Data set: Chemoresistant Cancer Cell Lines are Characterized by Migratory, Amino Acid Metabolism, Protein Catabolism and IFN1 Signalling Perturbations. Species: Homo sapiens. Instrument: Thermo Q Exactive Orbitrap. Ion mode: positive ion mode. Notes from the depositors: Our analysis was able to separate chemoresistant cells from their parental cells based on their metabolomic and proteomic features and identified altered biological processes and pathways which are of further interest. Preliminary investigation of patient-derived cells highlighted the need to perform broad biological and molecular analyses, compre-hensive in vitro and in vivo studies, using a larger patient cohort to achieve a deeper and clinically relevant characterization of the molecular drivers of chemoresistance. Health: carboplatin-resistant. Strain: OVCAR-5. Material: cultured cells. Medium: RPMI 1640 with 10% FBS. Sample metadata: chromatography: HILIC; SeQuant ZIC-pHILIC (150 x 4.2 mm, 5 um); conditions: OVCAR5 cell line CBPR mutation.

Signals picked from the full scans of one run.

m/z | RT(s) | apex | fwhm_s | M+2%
812.7628 | 934 | 1.9e6 | 5 | -
392.8245 | 934 | 1.8e6 | 6 | -
748.7642 | 934 | 1.8e6 | 5 | -
498.8170 | 934 | 1.8e6 | 5 | -
458.7960 | 934 | 1.6e6 | 6 | -
784.7439 | 934 | 1.5e6 | 5 | -
582.7971 | 934 | 1.4e6 | 5 | -
418.8741 | 934 | 1.4e6 | 7 | -
334.8912 | 934 | 1.3e6 | 6 | -
952.7065 | 934 | 1.3e6 | 5 | -
518.7998 | 934 | 1.2e6 | 5 | -
1038.6885 | 934 | 1.1e6 | 4 | -
868.7234 | 934 | 1.1e6 | 5 | -
1036.6895 | 934 | 1.1e6 | 6 | -
954.7033 | 934 | 1.1e6 | 5 | -
436.8140 | 934 | 9.7e5 | 6 | -
750.7612 | 934 | 9.2e5 | 6 | -
602.7819 | 934 | 9.0e5 | 5 | -
808.7205 | 934 | 7.7e5 | 5 | -
724.7377 | 934 | 7.6e5 | 7 | -
516.7559 | 934 | 7.1e5 | 6 | -
520.7970 | 934 | 7.0e5 | 6 | -
416.8771 | 934 | 3.4e6 | 7 | -
460.8413 | 934 | 3.2e6 | 6 | -
356.8734 | 934 | 2.8e6 | 6 | -
752.8067 | 934 | 2.6e6 | 6 | -
334.8658 | 934 | 2.5e6 | 7 | -
400.8373 | 934 | 2.0e6 | 6 | -
209.9790 | 934 | 2.0e6 | 7 | -
544.8268 | 934 | 2.0e6 | 7 | -
978.7306 | 934 | 1.8e6 | 5 | -
440.8568 | 934 | 1.8e6 | 8 | -
894.7479 | 934 | 1.7e6 | 5 | -
728.7798 | 934 | 1.6e6 | 5 | -
666.7784 | 934 | 1.6e6 | 6 | -
378.8554 | 934 | 1.5e6 | 6 | -
482.8228 | 934 | 1.4e6 | 5 | -
692.8016 | 934 | 1.3e6 | 4 | -
1062.7130 | 934 | 1.2e6 | 5 | -
832.7461 | 934 | 1.2e6 | 5 | -
462.8386 | 934 | 1.1e6 | 5 | -
896.7440 | 934 | 1.1e6 | 5 | -
275.9504 | 934 | 9.4e5 | 9 | -
834.7475 | 934 | 8.6e5 | 5 | -
916.7271 | 934 | 7.6e5 | 5 | -
650.7859 | 934 | 7.1e5 | 5 | -
484.8204 | 934 | 5.9e5 | 5 | -
774.7877 | 935 | 3.0e6 | 5 | 41
836.7885 | 935 | 2.9e6 | 7 | -
1004.7537 | 935 | 2.7e6 | 5 | -
920.7716 | 935 | 2.5e6 | 6 | -
438.8328 | 935 | 2.4e6 | 5 | -
858.7697 | 935 | 2.2e6 | 6 | -
628.8050 | 935 | 2.0e6 | 5 | -
504.8039 | 935 | 1.8e6 | 5 | -
1110.7161 | 935 | 1.7e6 | 5 | -
524.8395 | 935 | 1.7e6 | 6 | -
608.8202 | 935 | 1.5e6 | 5 | -
942.7505 | 935 | 1.5e6 | 7 | -
860.7777 | 935 | 1.4e6 | 5 | -
1026.7344 | 935 | 1.3e6 | 5 | -
754.8045 | 935 | 1.3e6 | 5 | -
1006.7500 | 935 | 1.2e6 | 4 | -
838.7871 | 935 | 1.1e6 | 5 | -
922.7697 | 935 | 1.1e6 | 5 | -
566.8043 | 935 | 9.9e5 | 6 | -
546.8219 | 935 | 7.7e5 | 5 | -
440.8301 | 935 | 7.6e5 | 7 | -
1088.7352 | 936 | 2.0e6 | 5 | -
1194.7017 | 936 | 1.3e6 | 5 | -
712.7886 | 936 | 1.2e6 | 5 | -
252.8448 | 936 | 9.9e5 | 5 | -
818.7994 | 936 | 8.9e5 | 5 | -
1172.7143 | 936 | 8.6e5 | 4 | -
997.7559 | 936 | 7.9e5 | 6 | -
703.8203 | 936 | 7.8e5 | 4 | -
1112.7181 | 936 | 7.0e5 | 5 | -
745.8088 | 936 | 6.8e5 | 7 | -
796.7688 | 936 | 6.1e5 | 5 | -
829.7898 | 937 | 9.7e5 | 6 | -
250.8468 | 937 | 8.0e5 | 5 | -
128.2176 | 937 | 7.5e5 | 6 | -
129.6960 | 937 | 6.7e5 | 11 | -
315.9425 | 937 | 5.8e5 | 7 | -
871.7818 | 938 | 8.8e5 | 5 | -
787.8008 | 938 | 7.4e5 | 4 | -
259.0250 | 939 | 3.5e6 | 34 | -
128.9924 | 939 | 1.1e6 | 29 | -
382.9049 | 939 | 1.0e6 | 16 | -
739.8148 | 939 | 9.9e5 | 22 | -
393.9327 | 939 | 9.5e5 | 6 | -
437.8961 | 939 | 8.4e5 | 5 | -
349.9558 | 939 | 8.2e5 | 14 | -
886.7970 | 939 | 7.5e5 | 8 | -
729.8621 | 939 | 6.6e5 | 8 | -
371.9247 | 939 | 6.3e5 | 7 | -
159.0764 | 940 | 2.4e6 | 11 | -
128.9666 | 940 | 1.9e6 | 15 | -
159.9958 | 940 | 8.6e5 | 10 | -
707.8790 | 940 | 8.1e5 | 5 | -
